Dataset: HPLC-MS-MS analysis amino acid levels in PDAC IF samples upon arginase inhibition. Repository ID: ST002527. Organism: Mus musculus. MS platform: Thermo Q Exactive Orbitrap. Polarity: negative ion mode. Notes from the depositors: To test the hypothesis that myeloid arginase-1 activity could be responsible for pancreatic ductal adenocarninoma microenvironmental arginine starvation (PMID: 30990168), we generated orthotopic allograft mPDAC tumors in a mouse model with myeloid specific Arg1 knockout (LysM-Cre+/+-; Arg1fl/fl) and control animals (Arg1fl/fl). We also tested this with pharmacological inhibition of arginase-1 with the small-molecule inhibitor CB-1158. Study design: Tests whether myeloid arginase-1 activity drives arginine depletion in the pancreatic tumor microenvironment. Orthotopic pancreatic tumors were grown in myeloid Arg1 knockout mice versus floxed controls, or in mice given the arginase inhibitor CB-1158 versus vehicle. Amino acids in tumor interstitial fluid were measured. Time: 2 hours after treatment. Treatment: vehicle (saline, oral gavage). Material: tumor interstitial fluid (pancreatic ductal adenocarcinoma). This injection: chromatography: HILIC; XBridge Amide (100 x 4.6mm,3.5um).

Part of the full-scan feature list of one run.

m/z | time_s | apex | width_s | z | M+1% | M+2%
155.8658 | 8 | 5.1e5 | 14 | - | - | -
243.8994 | 8 | 1.1e5 | 8 | - | - | -
182.9302 | 8 | 8.6e4 | 11 | - | - | -
154.8689 | 8 | 8.1e4 | 14 | - | - | -
157.8626 | 8 | 7.2e4 | 14 | - | - | -
216.8805 | 8 | 6.4e4 | 12 | - | - | -
225.9267 | 8 | 5.8e4 | 9 | - | - | -
245.8948 | 8 | 4.8e4 | 6 | - | - | -
161.9137 | 8 | 3.7e4 | 11 | - | - | -
219.9775 | 8 | 1.9e4 | 14 | - | - | -
136.8987 | 11 | 3.5e4 | 11 | - | - | -
158.9392 | 12 | 6.6e5 | 12 | - | - | -
114.9207 | 14 | 2.0e4 | 14 | - | - | -
73.0296 | 17 | 4.9e5 | 12 | - | - | -
61.0203 | 20 | 4.3e4 | 6 | - | - | -
119.0725 | 20 | 2.1e4 | 23 | - | - | -
156.9976 | 23 | 7.3e4 | 14 | - | - | -
134.9000 | 23 | 4.3e4 | 35 | - | - | -
125.9001 | 26 | 4.4e5 | 23 | - | - | -
127.8974 | 26 | 1.1e5 | 37 | - | - | -
105.0192 | 26 | 6.0e4 | 9 | - | - | -
61.0202 | 26 | 3.3e4 | 6 | - | - | -
156.9843 | 28 | 4.2e4 | 70 | - | - | -
136.8988 | 28 | 3.2e4 | 26 | - | - | -
182.9887 | 28 | 2.1e4 | 55 | - | - | -
157.1974 | 28 | 1.7e4 | 52 | - | - | -
73.0296 | 29 | 4.9e5 | 6 | - | - | -
169.8341 | 29 | 4.5e5 | 37 | - | - | -
167.8369 | 29 | 3.5e5 | 37 | - | - | -
171.8317 | 29 | 2.1e5 | 38 | - | - | -
158.8710 | 29 | 1.2e5 | 26 | - | - | -
160.8684 | 29 | 1.1e5 | 24 | - | - | -
173.8289 | 29 | 5.6e4 | 27 | - | - | -
174.9342 | 29 | 2.4e4 | 32 | - | - | -
118.8997 | 29 | 1.9e4 | 63 | - | - | -
141.0114 | 31 | 6.1e4 | 49 | - | - | -
61.0202 | 31 | 4.1e4 | 9 | - | - | -
162.8663 | 31 | 3.1e4 | 38 | - | - | -
196.9033 | 31 | 1.8e4 | 89 | - | - | -
272.8831 | 32 | 5.4e4 | 158 | - | - | -
105.0193 | 32 | 5.0e4 | 31 | - | - | -
156.9976 | 37 | 6.5e4 | 17 | - | - | -
114.9207 | 37 | 2.1e4 | 21 | - | - | -
134.9002 | 38 | 3.6e4 | 83 | - | - | -
60.0197 | 38 | 3.3e4 | 12 | - | - | -
236.9529 | 40 | 1.2e5 | 170 | - | - | -
116.9343 | 40 | 8.5e4 | 25 | - | - | -
138.8602 | 40 | 1.8e4 | 98 | - | - | -
134.8907 | 41 | 4.1e4 | 26 | - | - | -
194.9059 | 46 | 4.5e5 | 170 | - | - | -
195.9059 | 46 | 6.1e4 | 172 | - | - | -
119.0727 | 46 | 2.2e4 | 29 | - | - | -
134.8898 | 49 | 4.4e4 | 107 | - | - | -
136.8989 | 49 | 2.9e4 | 51 | - | - | -
83.0254 | 51 | 3.8e5 | 18 | - | - | -
192.9114 | 51 | 2.2e4 | 86 | - | - | -
141.9237 | 51 | 1.8e4 | 175 | - | - | -
114.9207 | 52 | 2.6e4 | 15 | - | - | -
156.9975 | 54 | 6.7e4 | 18 | - | - | -
73.0296 | 61 | 4.8e5 | 31 | - | - | -
105.0192 | 63 | 5.0e4 | 6 | - | - | -
141.0117 | 64 | 5.2e4 | 25 | - | - | -
114.9205 | 64 | 1.7e4 | 11 | - | - | -
158.9392 | 66 | 7.4e5 | 123 | - | - | -
119.0727 | 66 | 2.4e4 | 8 | - | - | -
169.8776 | 67 | 7.2e4 | 100 | - | - | -
99.0086 | 69 | 1.7e4 | 66 | - | - | -
156.9975 | 72 | 7.1e4 | 9 | - | - | -
258.7643 | 75 | 1.7e4 | 170 | - | - | -
83.0254 | 77 | 3.9e5 | 20 | - | - | -
141.0116 | 81 | 5.2e4 | 37 | - | - | -
83.0254 | 83 | 4.0e5 | 6 | - | - | -
61.0202 | 83 | 4.4e4 | 17 | - | - | -
119.0727 | 83 | 2.5e4 | 26 | - | - | -
93.0094 | 84 | 3.3e4 | 32 | - | - | -
60.0195 | 84 | 3.1e4 | 12 | - | - | -
166.8363 | 84 | 2.0e4 | 9 | - | - | -
82.0414 | 84 | 1.8e4 | 48 | - | - | -
168.8324 | 91 | 1.7e4 | 80 | - | - | -
287.9115 | 92 | 3.8e4 | 158 | - | - | -
114.9208 | 94 | 2.6e4 | 41 | - | - | -
141.0116 | 95 | 6.1e4 | 66 | - | - | -
105.0193 | 95 | 5.6e4 | 45 | - | - | -
268.9013 | 97 | 3.2e4 | 158 | - | - | -
99.0087 | 97 | 1.7e4 | 101 | - | - | -
85.0047 | 98 | 8.9e4 | 190 | - | - | -
156.9977 | 98 | 6.9e4 | 32 | - | - | -
119.0728 | 103 | 2.6e4 | 55 | - | - | -
143.0360 | 104 | 3.6e4 | 17 | - | - | -
178.8434 | 104 | 1.7e4 | 80 | - | - | -
141.0621 | 106 | 2.2e4 | 54 | - | - | -
212.9284 | 107 | 2.8e4 | 123 | - | - | -
141.3668 | 107 | 2.2e4 | 126 | - | - | -
65.0287 | 107 | 1.7e4 | 94 | - | - | -
364.8897 | 109 | 2.7e4 | 129 | - | - | -
141.1929 | 109 | 2.5e4 | 35 | - | - | -
143.0361 | 109 | 2.4e4 | 9 | - | - | -
141.0124 | 110 | 6.4e4 | 34 | - | - | -
156.9844 | 110 | 4.5e4 | 48 | - | - | -
79.0304 | 110 | 3.8e4 | 133 | - | - | -
